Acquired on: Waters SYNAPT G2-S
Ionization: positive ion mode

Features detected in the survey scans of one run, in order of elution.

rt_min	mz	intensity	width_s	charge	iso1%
6.17	429.172	1.1e3	28	-	-
6.17	301.076	7.3e2	96	-	-
6.17	185.115	7.0e2	88	-	-
6.17	181.072	6.1e2	109	-	-
6.17	173.096	4.8e2	32	-	-
6.23	205.159	1.3e3	28	-	-
6.23	297.221	1.3e3	49	-	-
6.23	303.158	7.8e2	37	-	-
6.23	185.133	6.2e2	61	-	-
6.23	213.128	6.1e2	32	-	-
6.23	317.149	4.7e2	33	-	-
6.23	229.157	4.6e2	49	-	-
6.31	279.157	1.3e3	72	-	-
6.31	167.107	1.2e3	24	-	-
6.31	301.141	1.1e3	37	-	-
6.31	233.079	1.1e3	44	-	-
6.31	323.184	1.0e3	20	-	-
6.31	239.164	9.6e2	40	-	-
6.31	261.148	9.4e2	28	-	-
6.31	323.146	8.2e2	28	-	-
6.31	427.194	6.5e2	40	-	-
6.31	319.151	6.1e2	53	-	-
6.31	171.118	6.0e2	85	-	-
6.31	179.107	4.4e2	53	-	-
6.37	151.112	1.1e3	44	-	-
6.37	281.172	1.1e3	32	-	-
6.37	249.185	7.7e2	48	-	-
6.37	239.089	7.6e2	49	-	-
6.37	173.132	7.5e2	85	-	-
6.37	203.143	7.3e2	62	-	-
6.37	149.133	6.6e2	82	-	-
6.37	221.116	5.7e2	82	-	-
6.37	479.187	5.2e2	28	-	-
6.37	351.215	4.0e2	28	-	-
6.45	292.158	1.3e3	24	-	-
6.45	223.169	1.3e3	33	-	-
6.45	145.101	1.2e3	77	-	-
6.45	317.211	1.1e3	33	-	-
6.45	381.188	1.1e3	20	-	-
6.45	135.080	1.0e3	32	-	-
6.45	247.169	9.7e2	49	-	-
6.45	414.297	8.9e2	15	-	-
6.45	217.159	8.5e2	53	-	-
6.45	275.200	8.2e2	49	-	-
6.45	360.274	8.2e2	28	-	-
6.45	353.157	8.2e2	37	-	-
6.45	118.065	8.0e2	88	-	-
6.45	163.112	7.2e2	57	-	-
6.45	317.136	7.0e2	32	-	-
6.45	259.130	6.2e2	49	-	-
6.45	277.217	6.1e2	52	-	-
6.45	509.270	5.5e2	37	-	-
6.45	473.175	5.5e2	42	-	-
6.45	307.151	5.0e2	28	-	-
6.51	219.174	1.3e3	35	-	-
6.51	483.220	1.3e3	40	-	-
6.51	131.086	1.2e3	70	-	-
6.51	337.252	1.1e3	33	-	-
6.51	215.106	1.0e3	49	-	-
6.51	219.138	9.2e2	50	-	-
6.51	109.101	8.4e2	69	-	-
6.51	265.142	8.2e2	33	-	-
6.51	187.112	7.7e2	62	-	-
6.51	337.161	7.7e2	37	-	-
6.51	175.111	7.1e2	45	-	-
6.51	205.122	7.1e2	65	-	-
6.51	335.222	6.8e2	57	-	-
6.51	207.137	4.2e2	52	-	-
6.56	529.258	1.4e3	20	-	-
6.56	314.174	1.1e3	35	-	-
6.56	263.163	9.1e2	60	-	-
6.56	237.111	7.7e2	44	-	-
6.56	367.209	7.0e2	50	-	-
6.56	335.184	6.2e2	28	-	-
6.56	331.191	4.5e2	45	-	-
6.56	440.191	4.0e2	25	-	-
6.64	203.179	9.0e2	77	-	-
6.64	365.192	7.4e2	57	-	-
6.64	193.123	6.3e2	57	-	-
6.70	481.202	1.3e3	17	-	-
6.70	289.141	1.1e3	20	-	-
6.70	249.147	9.7e2	52	-	-
6.70	309.167	8.2e2	98	-	-
6.70	194.116	8.0e2	37	-	-
6.70	511.250	7.6e2	33	-	-
6.70	175.148	7.0e2	90	-	-
6.70	235.129	4.3e2	45	-	-
6.70	529.264	4.1e2	28	-	-
6.78	177.127	8.9e2	45	-	-
6.78	319.189	5.8e2	25	-	-
6.78	363.179	5.7e2	53	-	-
6.78	184.886	5.0e2	45	-	-
6.78	379.244	4.9e2	28	-	-
6.78	179.143	4.7e2	69	-	-
6.78	333.168	4.6e2	57	-	-
6.78	201.957	3.9e2	51	-	-
6.84	169.103	1.3e3	32	-	-
6.84	309.203	1.3e3	28	-	-
6.84	347.183	1.2e3	25	-	-
6.84	349.199	1.1e3	49	-	-
6.84	323.182	8.6e2	32	-	-
6.84	377.228	8.6e2	53	-	-
6.84	414.268	7.7e2	101	-	-
6.84	395.240	7.1e2	20	-	-
6.84	393.223	6.3e2	60	-	-
6.84	375.213	6.0e2	28	-	-
6.84	310.204	5.3e2	33	-	-
6.84	285.128	4.7e2	15	-	-
6.92	307.152	5.0e2	28	-	-
6.98	223.132	1.2e3	25	-	-
6.98	463.192	1.1e3	32	-	-
6.98	305.174	1.1e3	33	-	-
6.98	479.223	1.1e3	20	-	-
6.98	443.216	7.7e2	28	-	-
6.98	213.163	7.6e2	73	-	-
6.98	329.158	4.7e2	23	-	-
6.98	302.079	3.0e2	23	-	-
7.04	421.183	1.0e3	28	-	-
7.04	301.161	7.2e2	60	-	-
7.04	181.123	7.1e2	25	-	-
7.04	523.285	3.3e2	31	-	-
7.12	163.148	8.3e2	36	-	-
7.12	267.170	7.8e2	23	-	-
7.12	223.170	6.0e2	20	-	-
7.12	321.168	5.4e2	25	-	-
7.12	140.996	3.3e2	68	-	-
7.17	279.232	1.3e3	28	-	-
7.17	443.224	8.3e2	28	-	-
7.17	265.119	4.1e2	31	-	-
7.25	591.311	1.3e3	21	-	-
7.25	158.154	7.3e2	16	-	-
7.25	117.960	7.2e2	156	-	-
7.25	309.207	4.6e2	24	-	-
7.25	288.921	3.0e2	52	-	-
7.31	495.258	4.1e2	20	-	-
7.31	143.981	3.6e2	92	-	-
7.31	285.135	1.9e2	28	-	-
7.39	291.156	9.0e2	15	-	-
7.39	291.194	5.2e2	72	-	-
7.39	345.204	4.0e2	33	-	-
7.39	519.256	3.0e2	20	-	-
7.45	112.967	4.4e2	95	-	-
7.45	287.164	3.3e2	23	-	-
7.45	265.139	3.2e2	28	-	-
7.45	331.210	2.8e2	44	-	-
7.45	216.921	2.7e2	24	-	-
7.45	230.145	2.7e2	51	-	-
7.45	347.220	1.7e2	56	-	-
7.50	233.152	7.2e2	20	-	-
7.50	149.024	7.0e2	23	-	-
7.50	372.237	3.4e2	20	-	-
7.50	251.162	3.2e2	64	-	-
7.50	317.213	2.7e2	20	-	-
7.50	157.102	1.7e2	31	-	-
7.58	323.183	1.0e3	16	-	-
7.58	215.890	2.4e2	67	-	-
7.58	167.987	2.2e2	64	-	-
7.64	293.206	1.2e3	31	-	-
7.64	317.134	7.2e2	21	-	-
7.64	116.972	3.3e2	67	-	-
7.64	218.157	2.1e2	28	-	-
7.64	119.957	2.1e2	56	-	-
7.72	107.061	2.8e2	28	-	-
7.72	405.171	2.1e2	41	-	-
7.72	491.260	2.0e2	49	-	-
7.72	145.981	1.4e2	28	-	-
7.77	293.172	7.5e2	28	-	-
7.77	140.993	5.1e2	48	-	-
7.77	309.203	2.8e2	56	-	-
7.85	311.219	8.9e2	16	-	-
7.85	315.177	3.2e2	36	-	-
7.85	337.197	3.1e2	20	-	-
7.85	104.071	2.9e2	44	-	-
7.85	118.975	1.4e2	31	-	-
7.91	100.510	7.6e2	64	-	-
7.91	385.178	5.6e2	61	1	35
7.91	301.176	3.1e2	43	-	-
7.97	186.185	6.2e2	24	-	-
7.97	125.108	2.5e2	28	-	-
8.05	133.064	1.3e3	127	-	-
8.05	253.142	7.0e2	28	-	-
8.05	259.167	5.8e2	36	-	-
8.05	133.975	3.1e2	104	-	-
8.05	153.068	2.3e2	31	-	-
8.05	213.114	1.7e2	31	-	-
8.10	375.213	1.1e3	23	-	-
8.10	229.085	9.6e2	24	-	-
8.10	283.188	5.8e2	28	-	-
8.10	335.218	5.5e2	24	-	-
8.18	295.225	5.5e2	16	-	-
8.18	317.206	4.4e2	31	-	-
8.18	132.056	2.9e2	120	-	-
8.18	277.142	2.3e2	35	-	-
8.18	163.098	2.0e2	48	-	-
8.18	429.241	2.0e2	63	-	-
8.24	249.182	1.1e3	36	-	-
8.24	436.346	9.7e2	28	1	28
8.24	286.310	9.1e2	31	-	-
8.24	126.960	6.1e2	68	-	-
8.24	250.182	3.1e2	36	-	-
